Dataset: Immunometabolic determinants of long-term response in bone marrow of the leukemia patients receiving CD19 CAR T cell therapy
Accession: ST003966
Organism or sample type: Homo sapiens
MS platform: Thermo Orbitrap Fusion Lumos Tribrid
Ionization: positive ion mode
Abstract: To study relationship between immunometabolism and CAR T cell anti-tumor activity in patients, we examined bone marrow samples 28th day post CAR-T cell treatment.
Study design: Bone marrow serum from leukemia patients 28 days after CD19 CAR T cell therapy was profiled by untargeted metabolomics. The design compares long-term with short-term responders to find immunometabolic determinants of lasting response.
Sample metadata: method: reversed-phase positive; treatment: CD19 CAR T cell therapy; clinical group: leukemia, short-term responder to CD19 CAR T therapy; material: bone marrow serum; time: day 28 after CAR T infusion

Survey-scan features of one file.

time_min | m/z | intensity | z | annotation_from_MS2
10.20 | 454.2929 | 1.6e7 | 1 | LPE 16:0, C21H44NO7P [M+H]+
10.21 | 112.0179 | 1.5e7 | - |
10.21 | 116.9619 | 6.7e6 | - |
10.24 | 116.9619 | 6.6e6 | - |
10.25 | 100.5099 | 1.5e7 | - |
10.25 | 112.0179 | 1.5e7 | - |
10.28 | 520.3398 | 5.3e8 | 1 |
10.28 | 288.6337 | 2.1e7 | - |
10.28 | 548.7996 | 1.5e7 | 2 |
10.28 | 1039.6711 | 1.1e7 | 1 |
10.28 | 577.2581 | 1.1e7 | 1 |
10.28 | 548.2998 | 1.0e7 | - |
10.28 | 701.5591 | 6.7e6 | - | SM 34:2;O2, C39H77N2O6P [M+H]+
10.28 | 786.6004 | 6.2e6 | 1 | PC 36:2, C44H84NO8P [M+H]+
10.29 | 289.1331 | 2.3e7 | 2 |
10.29 | 542.3217 | 2.0e7 | 1 |
10.29 | 482.3239 | 9.0e6 | 1 |
10.29 | 327.2507 | 5.9e6 | - |
10.34 | 116.9619 | 6.1e6 | - |
10.35 | 480.3084 | 3.5e7 | 1 | LPE 18:1, C23H46NO7P [M+H]+
10.35 | 570.3553 | 7.3e6 | 1 | LPC 22:5, C30H52NO7P [M+H]+
10.36 | 575.2557 | 1.3e7 | 1 |
10.36 | 760.5846 | 8.9e6 | - | PC 34:1, C42H82NO8P [M+H]+
10.43 | 524.3710 | 6.2e7 | 1 | LPC 18:0, C26H54NO7P [M+H]+
10.43 | 116.9619 | 6.8e6 | - |
10.45 | 100.0111 | 5.4e7 | 1 |
10.46 | 111.0202 | 4.0e7 | - |
10.46 | 111.5191 | 2.1e7 | 1 |
10.47 | 100.5099 | 1.5e7 | - |
10.50 | 112.0179 | 1.6e7 | - |
10.52 | 157.9885 | 6.9e6 | 1 |
10.53 | 116.9619 | 6.9e6 | - |
10.54 | 111.5202 | 1.8e7 | - |
10.55 | 221.1168 | 8.5e6 | - |
10.55 | 190.9988 | 6.9e6 | - |
10.55 | 331.7123 | 5.7e6 | - |
10.58 | 100.5099 | 1.5e7 | - |
10.58 | 140.9857 | 1.4e7 | - |
10.66 | 112.0179 | 1.5e7 | - |
10.70 | 269.0995 | 6.6e7 | 1 | C17H17OS+
10.70 | 335.1517 | 9.4e6 | - |
10.72 | 100.5108 | 1.2e7 | - |
10.75 | 546.3554 | 2.2e7 | 1 |
10.76 | 144.9821 | 6.3e6 | - |
10.83 | 637.3055 | 1.9e7 | 1 |
10.83 | 682.3629 | 9.7e6 | 1 |
10.92 | 352.1781 | 5.8e6 | - |
10.93 | 144.9568 | 8.0e6 | - |
10.97 | 453.3186 | 6.3e6 | 1 |
10.99 | 269.2264 | 1.4e7 | 1 |
11.00 | 359.7437 | 1.4e7 | - |
11.00 | 235.1324 | 1.3e7 | - |
11.00 | 235.6316 | 1.1e7 | 2 |
11.00 | 190.9987 | 1.0e7 | - |
11.00 | 359.2442 | 7.8e6 | - |
11.02 | 112.0179 | 1.8e7 | - |
11.03 | 185.9835 | 2.0e7 | 1 |
11.03 | 184.9857 | 1.4e7 | - |
11.03 | 144.9568 | 9.9e6 | - |
11.03 | 804.5515 | 7.0e6 | 1 |
11.03 | 265.1628 | 5.6e6 | - |
11.04 | 782.5688 | 3.1e7 | 1 |
11.04 | 337.1672 | 2.1e7 | - |
11.04 | 496.3398 | 1.5e7 | 1 | LPC 16:0, C24H50NO7P [M+H]+
11.04 | 780.5533 | 1.3e7 | 1 | PC 36:5, C44H78NO8P [M+H]+
11.04 | 339.1627 | 7.3e6 | 1 |
11.04 | 756.5534 | 6.2e6 | - | PC 34:3, C42H78NO8P [M+H]+
11.05 | 256.2635 | 1.4e7 | 1 |
11.06 | 124.0869 | 4.6e7 | - | C6H10N3+
11.07 | 532.2516 | 5.1e7 | 1 |
11.08 | 235.1324 | 2.1e7 | - |
11.09 | 359.7437 | 9.1e7 | 2 |
11.09 | 359.2443 | 4.2e7 | - |
11.09 | 235.6317 | 1.7e7 | 2 |
11.09 | 190.9988 | 1.2e7 | - |
11.10 | 524.8824 | 4.6e7 | 2 |
11.10 | 353.2664 | 2.4e7 | 1 |
11.10 | 313.2740 | 1.8e7 | 1 | C19H37O3+
11.10 | 524.3826 | 1.8e7 | - |
11.10 | 331.2845 | 8.7e6 | 1 |
11.10 | 690.0215 | 7.2e6 | 2 |
11.10 | 175.9547 | 6.5e6 | - |
11.11 | 806.5690 | 2.4e7 | 1 | PC 38:6, C46H80NO8P [M+H]+
11.11 | 282.2792 | 5.6e6 | - |
11.14 | 100.5099 | 1.4e7 | - |
11.15 | 100.0111 | 4.3e7 | - |
11.15 | 123.0804 | 5.9e6 | - | C8H11O+
11.18 | 554.1758 | 1.7e7 | 1 |
11.18 | 371.1012 | 1.4e7 | 1 |
11.18 | 385.2598 | 8.5e6 | - |
11.18 | 355.0699 | 7.9e6 | 1 |
11.19 | 385.7594 | 1.1e7 | 2 |
11.20 | 124.0869 | 1.5e7 | - | C6H10N3+
11.21 | 139.9879 | 3.0e7 | - |
11.21 | 112.0179 | 1.7e7 | - |
11.21 | 141.9833 | 1.1e7 | 1 |
11.22 | 532.2517 | 9.8e7 | 1 |
11.23 | 521.4201 | 1.2e7 | 1 |
11.23 | 561.4126 | 8.0e6 | 1 |
11.26 | 112.0179 | 1.5e7 | - |
11.26 | 563.4281 | 1.2e7 | 1 |
11.26 | 469.3888 | 1.0e7 | 1 | C28H53O5+
11.34 | 122.0964 | 5.8e6 | - | C8H12N+
11.34 | 123.0804 | 6.6e6 | - |
11.36 | 563.4282 | 3.9e7 | 1 |
11.36 | 491.3708 | 6.5e6 | 1 |
11.36 | 395.2204 | 6.0e6 | 1 |
11.37 | 124.0869 | 1.3e7 | 1 | C6H10N3+
11.37 | 100.5100 | 9.4e6 | - |
11.41 | 550.6287 | 1.2e7 | 1 |
11.41 | 124.0868 | 7.0e6 | - | C6H10N3+
11.43 | 455.3344 | 1.5e7 | 1 |
11.44 | 808.5819 | 6.9e6 | - |
11.44 | 804.5512 | 6.1e6 | 1 |
11.45 | 264.1595 | 5.3e7 | 1 | C15H22NO3+
11.45 | 563.4282 | 2.2e7 | 1 |
11.45 | 615.4595 | 9.4e6 | 1 |
11.45 | 380.2094 | 7.0e6 | 1 |
11.48 | 123.0804 | 5.7e6 | - |
11.49 | 100.5100 | 8.6e6 | - |
11.50 | 122.0964 | 6.0e6 | - | C8H12N+
11.51 | 140.9857 | 5.9e6 | - |
11.58 | 100.5100 | 6.7e6 | - |
11.59 | 585.2703 | 5.7e7 | 1 |
11.59 | 299.1393 | 3.1e7 | 1 |
11.59 | 583.2550 | 7.4e6 | - |
11.60 | 584.2626 | 2.0e7 | - |
11.62 | 563.4281 | 7.1e6 | 1 |
11.64 | 381.2975 | 1.7e7 | 1 |
11.64 | 566.9295 | 1.0e7 | 2 |
11.64 | 341.3049 | 9.2e6 | 1 | C21H41O3+
11.64 | 359.3156 | 7.5e6 | 1 | MG 18:0, C21H42O4 [M+H]+
11.65 | 387.7751 | 1.3e7 | 2 |
11.65 | 387.2756 | 8.1e6 | - |
11.65 | 249.1479 | 5.6e6 | - |
11.66 | 100.5099 | 5.9e6 | - |
11.68 | 628.1949 | 1.8e7 | 1 |
11.71 | 122.0964 | 7.3e6 | - | C8H12N+
11.75 | 146.9803 | 6.2e6 | - |
11.77 | 124.0869 | 5.1e7 | - | C6H10N3+
11.78 | 617.4751 | 9.7e6 | 1 |
11.85 | 122.0964 | 7.4e6 | - | C8H12N+
11.86 | 144.9822 | 1.3e7 | - |
11.96 | 122.0964 | 6.9e6 | - | C8H12N+
12.01 | 504.3601 | 6.6e6 | 1 |
12.05 | 122.0964 | 7.8e6 | - | C8H12N+
12.07 | 111.0202 | 6.9e6 | - |
12.08 | 619.4908 | 1.7e7 | 1 |
12.13 | 122.0964 | 7.0e6 | - | C8H12N+
12.14 | 111.0202 | 6.1e6 | - |
12.20 | 708.5114 | 7.9e7 | 1 |
12.20 | 663.4539 | 7.8e7 | 1 |
12.20 | 680.4801 | 1.2e7 | 1 |
12.20 | 607.3913 | 6.6e6 | 1 | C38H56O4P+
12.22 | 685.4354 | 6.1e6 | 1 |
12.24 | 124.0869 | 3.5e7 | 1 | C6H10N3+
12.25 | 702.2137 | 1.4e7 | 1 |
12.34 | 122.0964 | 7.4e6 | - | C8H12N+
12.39 | 338.3418 | 1.9e7 | 1 | C22H43NO [M+H]+
12.45 | 122.0964 | 7.0e6 | - | C8H12N+
12.52 | 122.0964 | 6.9e6 | - | C8H12N+
12.55 | 124.0869 | 3.5e7 | 1 | C6H10N3+
12.58 | 537.5354 | 8.6e6 | 1 |
12.70 | 369.3516 | 7.6e6 | 1 | C27H45+
12.72 | 619.4909 | 1.1e7 | 1 |
12.75 | 123.0804 | 6.5e6 | - |
12.92 | 122.0964 | 1.0e7 | 1 | C8H12N+
12.92 | 247.1667 | 9.8e6 | - |
12.93 | 806.5691 | 1.2e7 | 1 | PC 38:6, C46H80NO8P [M+H]+
12.94 | 124.0757 | 1.1e7 | - |
12.94 | 194.1175 | 6.5e6 | - | C11H16NO2+
12.94 | 331.2170 | 6.0e6 | - |
12.95 | 100.0110 | 3.1e7 | - |
12.97 | 156.9906 | 1.5e7 | - |
12.97 | 117.9594 | 1.4e7 | - |
12.97 | 190.9782 | 6.9e6 | - |
12.98 | 111.0204 | 5.5e8 | 1 |
12.98 | 100.5098 | 2.6e8 | 1 |
12.98 | 291.8900 | 3.8e7 | - |
12.98 | 116.9718 | 3.1e7 | - |
12.98 | 125.9722 | 2.1e7 | - |
12.98 | 100.9566 | 1.6e7 | - |
12.98 | 332.9164 | 1.3e7 | - |
12.98 | 145.9805 | 1.1e7 | - |
12.98 | 295.8821 | 8.9e6 | - |
12.98 | 144.9887 | 8.4e6 | - |
12.98 | 127.9676 | 8.4e6 | - |
12.98 | 309.9005 | 7.1e6 | - |
12.99 | 139.9879 | 8.6e8 | 1 |
12.99 | 184.9857 | 4.5e8 | 1 |
12.99 | 140.9956 | 1.3e8 | 1 |
12.99 | 143.9590 | 1.1e8 | 1 |
12.99 | 111.5217 | 5.6e7 | - |
12.99 | 101.5086 | 4.5e7 | - |
12.99 | 100.0133 | 4.0e7 | - |
12.99 | 207.0175 | 3.0e7 | 1 |
12.99 | 161.9696 | 3.0e7 | - |
12.99 | 101.0115 | 1.7e7 | - |
12.99 | 335.9099 | 1.5e7 | - |
12.99 | 131.5335 | 1.2e7 | - |
12.99 | 163.9650 | 1.2e7 | - |
12.99 | 108.5175 | 8.5e6 | - |
12.99 | 441.8161 | 7.4e6 | - |
12.99 | 412.8236 | 7.0e6 | - |
12.99 | 665.6734 | 6.3e6 | - |
12.99 | 147.9520 | 6.1e6 | - |
12.99 | 132.5312 | 5.8e6 | - |
13.00 | 111.0203 | 6.0e8 | 1 |
13.00 | 100.5099 | 2.9e8 | 1 |
13.00 | 112.0179 | 2.5e8 | 1 |
13.00 | 292.8878 | 1.1e8 | - |
13.00 | 333.9142 | 4.8e7 | - |
13.00 | 143.9808 | 4.5e7 | - |
13.00 | 294.8832 | 4.0e7 | - |
13.00 | 311.8962 | 3.2e7 | - |
13.00 | 165.9910 | 3.1e7 | 1 |
13.00 | 188.9786 | 2.6e7 | - |
13.00 | 162.9674 | 2.3e7 | - |
13.00 | 310.8983 | 2.1e7 | - |
13.00 | 101.0100 | 1.1e7 | - |
13.00 | 413.8214 | 9.3e6 | - |
13.00 | 112.5180 | 8.1e6 | - |
13.00 | 178.2894 | 7.6e6 | - |
13.00 | 312.8939 | 7.1e6 | - |
13.00 | 109.5153 | 6.3e6 | - |
13.00 | 296.8808 | 5.9e6 | - |
13.00 | 666.6712 | 5.8e6 | 1 |
13.00 | 442.8141 | 5.6e6 | - |
13.01 | 140.9858 | 2.4e8 | 1 |
13.01 | 334.9121 | 1.6e8 | - |
13.01 | 116.9619 | 1.1e8 | 1 |
13.01 | 293.8856 | 1.0e8 | - |
13.01 | 157.9885 | 6.4e7 | 1 |
13.01 | 115.9640 | 5.7e7 | 1 |
13.01 | 100.9669 | 2.9e7 | - |
13.01 | 166.9888 | 1.9e7 | - |
13.01 | 208.0154 | 1.4e7 | - |
13.01 | 158.9860 | 8.3e6 | - |
13.01 | 664.6753 | 6.0e6 | - |
13.01 | 562.7499 | 6.0e6 | - |
13.02 | 100.0112 | 5.7e8 | - |
13.02 | 111.5191 | 1.9e8 | 1 |
13.02 | 144.9568 | 1.4e8 | 1 |
13.02 | 414.8192 | 6.2e6 | - |
13.02 | 138.9801 | 5.7e6 | - |
13.03 | 185.9835 | 2.0e8 | - |
13.06 | 264.1595 | 8.1e7 | 1 | C15H22NO3+
13.08 | 100.5110 | 1.0e8 | - |
13.08 | 100.5128 | 1.8e7 | - |
13.09 | 144.9821 | 8.6e6 | - |
13.09 | 349.1077 | 9.1e6 | 2 |
13.09 | 178.2891 | 7.0e6 | - |
13.10 | 100.0112 | 3.2e8 | - |
13.10 | 101.5087 | 1.2e7 | - |
13.10 | 274.9148 | 7.9e6 | - |
13.11 | 115.9640 | 1.7e7 | - |
13.11 | 125.9862 | 1.4e7 | - |
13.11 | 167.0128 | 9.1e6 | - |
13.11 | 102.0337 | 7.9e6 | - |
13.12 | 348.6083 | 9.0e6 | - |
13.14 | 306.1522 | 8.9e6 | 2 |
13.15 | 297.6462 | 3.5e7 | 2 |
13.15 | 297.1469 | 2.6e7 | - |
13.15 | 267.6470 | 1.7e7 | 2 |
13.16 | 524.2994 | 8.2e6 | - |
13.16 | 599.2635 | 6.4e6 | 1 |
13.16 | 553.2584 | 6.4e6 | 2 |
13.16 | 515.3131 | 6.2e6 | 2 |
13.17 | 524.7993 | 1.2e7 | 2 |
13.18 | 496.3398 | 3.3e8 | 1 | LPC 16:0, C24H50NO7P [M+H]+
13.18 | 782.5687 | 1.6e7 | 1 |
13.19 | 223.9885 | 5.8e6 | - |
13.21 | 518.3216 | 1.0e7 | 1 | LPC 16:0, C24H50NO7P [M+Na]+
13.23 | 112.0186 | 1.6e7 | - |
13.31 | 522.3553 | 6.1e7 | 1 | LPC 18:1, C26H52NO7P [M+H]+
13.48 | 182.9853 | 1.1e7 | 1 |
13.50 | 141.9586 | 1.5e7 | 1 |
13.50 | 110.0201 | 8.9e6 | - |
13.51 | 113.9637 | 3.7e7 | 1 |
13.51 | 154.9903 | 1.5e7 | 1 |
13.51 | 137.9874 | 6.3e6 | - |
13.53 | 186.9563 | 1.4e7 | - |
13.56 | 169.9773 | 9.5e6 | - |
13.69 | 282.9105 | 6.4e6 | 1 |
13.75 | 113.9637 | 1.9e7 | - |
13.83 | 258.8867 | 8.2e6 | 1 |
13.88 | 113.9636 | 1.6e7 | - |
13.93 | 113.9636 | 1.6e7 | - |
13.99 | 158.9613 | 4.2e7 | 1 |
13.99 | 128.9507 | 9.1e6 | - |
14.00 | 162.9981 | 6.1e6 | - |
14.01 | 113.9637 | 1.5e7 | - |
14.12 | 113.9637 | 1.2e7 | - |
14.13 | 162.9981 | 6.3e6 | - |
14.19 | 113.9636 | 1.2e7 | - |
14.33 | 190.9931 | 7.2e6 | - |
14.47 | 139.9822 | 1.9e7 | - |
14.47 | 113.9638 | 9.0e6 | - |
14.59 | 113.9637 | 7.9e6 | - |
14.63 | 113.9638 | 7.1e6 | - |
14.78 | 139.9822 | 2.4e7 | - |
14.78 | 113.9637 | 7.2e6 | - |
